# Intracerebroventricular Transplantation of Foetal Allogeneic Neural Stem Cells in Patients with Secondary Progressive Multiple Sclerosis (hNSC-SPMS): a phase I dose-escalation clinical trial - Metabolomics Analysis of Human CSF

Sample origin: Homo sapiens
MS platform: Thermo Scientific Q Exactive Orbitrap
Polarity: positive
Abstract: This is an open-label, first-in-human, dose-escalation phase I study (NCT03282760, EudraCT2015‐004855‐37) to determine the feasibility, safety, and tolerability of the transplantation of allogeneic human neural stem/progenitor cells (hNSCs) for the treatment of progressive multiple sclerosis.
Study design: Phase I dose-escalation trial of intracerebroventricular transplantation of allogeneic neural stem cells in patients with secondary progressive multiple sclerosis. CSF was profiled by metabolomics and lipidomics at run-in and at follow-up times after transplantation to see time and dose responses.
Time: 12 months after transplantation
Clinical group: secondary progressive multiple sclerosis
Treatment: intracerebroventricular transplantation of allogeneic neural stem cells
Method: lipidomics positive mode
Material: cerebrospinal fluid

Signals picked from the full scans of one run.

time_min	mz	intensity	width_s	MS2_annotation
0.36	309.203	3.5e5	6
0.36	273.167	3.4e5	16
0.36	900.895	3.2e5	4
0.38	186.995	3.1e7	9
0.38	292.959	1.1e7	7
0.38	226.988	6.9e6	9
0.38	284.972	5.4e6	7
0.38	456.966	4.3e6	6
0.38	538.969	3.9e6	7
0.38	128.954	3.8e6	7
0.38	374.963	3.5e6	7
0.38	620.972	2.5e6	7
0.38	448.978	2.0e6	7
0.38	350.918	1.8e6	7
0.38	202.969	1.8e6	9
0.38	702.974	1.5e6	7
0.38	250.949	1.3e6	6
0.38	477.031	1.1e6	7
0.38	366.975	1.0e6	7
0.38	784.977	1.0e6	6
0.38	559.131	9.4e5	22
0.38	308.933	8.9e5	6
0.38	332.952	8.7e5	6
0.38	144.985	7.5e5	9
0.38	144.927	7.3e5	6
0.38	146.019	7.0e5	11
0.38	496.958	6.7e5	6
0.38	233.078	6.7e5	6
0.38	641.037	6.6e5	7
0.38	270.912	6.5e5	7
0.38	414.955	6.4e5	6
0.38	390.910	6.3e5	5
0.38	254.172	6.2e5	6
0.38	434.918	6.0e5	6
0.38	398.924	5.4e5	5
0.38	242.962	5.0e5	7
0.38	352.915	4.9e5	7
0.38	308.908	4.8e5	7
0.38	472.914	4.8e5	5
0.38	480.927	4.8e5	5
0.38	644.933	4.6e5	5
0.38	410.874	4.5e5	9
0.38	620.888	4.3e5	5
0.38	633.150	3.6e5	21
0.38	254.983	3.3e5	10
0.40	339.054	1.8e6	6
0.40	257.162	1.4e6	5
0.40	485.112	1.1e6	24
0.40	316.921	7.0e5	6
0.40	265.035	4.7e5	5
0.40	268.188	4.5e5	6
0.40	562.930	4.4e5	5
0.42	263.056	4.7e6	5
0.42	575.105	3.5e5	25
0.44	282.204	1.8e6	12
0.47	247.004	9.8e5	43
0.47	262.982	3.5e5	47
0.49	453.167	3.7e7	6
0.49	415.211	3.0e7	6
0.49	437.193	2.9e7	6
0.49	867.370	6.5e6	4
0.49	432.238	4.9e6	5
0.49	851.396	2.7e6	4
0.49	281.138	7.9e5	5	C15H21O5+
0.49	261.110	7.9e5	7
0.49	519.196	4.4e5	5
0.51	502.316	5.9e5	8
0.53	329.007	1.3e6	33
0.53	411.010	5.7e5	26
0.53	493.013	5.6e5	21
0.55	344.984	5.9e5	35
0.61	235.180	5.0e6	6
0.61	257.162	1.3e6	6
0.61	339.054	5.7e5	9
0.63	413.073	5.3e5	6
0.68	263.056	4.0e6	8
0.68	285.038	5.8e5	6
0.68	264.055	5.1e5	8
0.68	309.206	4.2e5	6
0.68	265.053	4.1e5	6
0.68	323.065	3.8e5	6
0.76	223.063	2.3e7	6
0.76	337.074	1.8e7	6
0.76	297.082	9.1e6	7
0.76	299.061	5.2e6	7
0.76	225.043	4.9e6	6
0.76	283.121	2.8e6	6
0.76	224.062	2.8e6	7
0.76	341.108	2.7e6	7
0.76	315.093	2.6e6	6
0.76	353.048	2.3e6	6
0.76	225.060	2.3e6	6
0.76	281.051	1.8e6	7
0.76	298.081	1.7e6	6
0.76	227.022	1.6e6	6
0.76	264.090	1.5e6	7
0.76	248.059	1.4e6	6
0.76	332.119	1.4e6	6
0.76	299.079	1.3e6	6
0.76	285.100	1.2e6	6
0.76	250.038	1.2e6	6
0.76	322.077	1.1e6	6
0.76	300.060	9.9e5	7
0.76	229.001	8.8e5	6
0.76	287.079	6.7e5	7
0.76	226.042	6.5e5	6
0.76	301.058	6.4e5	7
0.76	269.069	6.0e5	6
0.76	252.017	5.9e5	6
0.76	267.090	5.6e5	6
0.76	316.092	5.1e5	6
0.76	227.039	4.7e5	7
0.76	207.032	4.5e5	6
0.76	289.059	3.7e5	6
0.76	359.056	3.4e5	6
0.80	473.264	3.6e7	10
0.80	415.211	3.5e7	8
0.80	453.167	1.5e7	9
0.80	432.238	6.5e6	8
0.80	460.269	3.3e6	9
0.80	438.196	3.0e6	8
0.80	867.370	2.4e6	6
0.80	851.396	1.3e6	6
0.80	502.316	1.2e6	8
0.80	281.138	1.2e6	8
0.80	846.441	4.9e5	5
0.80	446.253	4.7e5	9
0.80	397.201	3.9e5	6
0.80	519.197	3.6e5	6
0.86	225.108	7.2e5	62
0.93	165.051	9.7e5	77
1.10	309.206	5.7e5	8
1.12	181.028	4.2e5	61
1.17	337.075	1.3e7	5
1.17	332.119	2.2e6	7
1.17	184.082	1.9e6	109
1.17	353.049	1.8e6	6
1.17	316.092	7.0e5	7
1.17	317.089	5.3e5	7
1.17	397.083	3.9e5	6
1.19	315.093	3.7e6	9
1.19	331.106	4.5e5	10
1.21	223.063	6.4e7	7
1.21	297.082	6.4e7	6
1.21	389.111	4.4e7	6
1.21	371.101	3.5e7	6
1.21	299.061	3.3e7	6
1.21	411.093	2.8e7	6
1.21	281.051	1.6e7	6
1.21	341.108	1.6e7	6
1.21	225.043	1.5e7	7
1.21	209.102	9.5e6	6
1.21	355.069	8.6e6	6
1.21	224.063	8.5e6	7
1.21	322.077	7.4e6	6
1.21	225.060	6.7e6	7
1.21	283.121	6.4e6	9
1.21	300.061	6.0e6	6
1.21	427.067	5.3e6	6
1.21	227.022	4.7e6	7
1.21	248.059	4.4e6	7
1.21	301.058	4.4e6	6
1.21	149.045	4.2e6	6
1.21	211.081	4.0e6	6
1.21	167.055	3.8e6	6
1.21	264.090	3.2e6	7
1.21	250.038	3.2e6	7
1.21	190.071	3.1e6	6
1.21	285.100	3.0e6	9
1.21	229.001	2.6e6	7
1.21	282.050	2.5e6	6
1.21	151.024	2.5e6	6
1.21	191.092	2.3e6	6
1.21	434.169	2.2e6	7
1.21	406.138	2.2e6	6
1.21	283.048	2.2e6	6
1.21	226.042	1.9e6	7
1.21	287.079	1.9e6	7
1.21	192.051	1.8e6	6
1.21	207.032	1.8e6	6
1.21	169.035	1.8e6	6
1.21	252.017	1.6e6	7
1.21	338.109	1.6e6	6
1.21	227.039	1.5e6	7
1.21	283.030	1.5e6	6
1.21	251.149	1.5e6	7
1.21	269.069	1.4e6	7
1.21	323.077	1.4e6	6
1.21	415.127	1.4e6	7
1.21	267.090	1.2e6	9
1.21	289.059	1.0e6	7
1.21	324.074	1.0e6	6
1.21	210.102	8.0e5	6
1.21	271.048	8.0e5	7
1.21	359.119	7.6e5	6
1.21	228.021	7.0e5	7
1.21	420.153	6.6e5	7
1.21	266.069	6.5e5	7
1.21	193.071	6.4e5	6
1.21	357.139	5.9e5	6
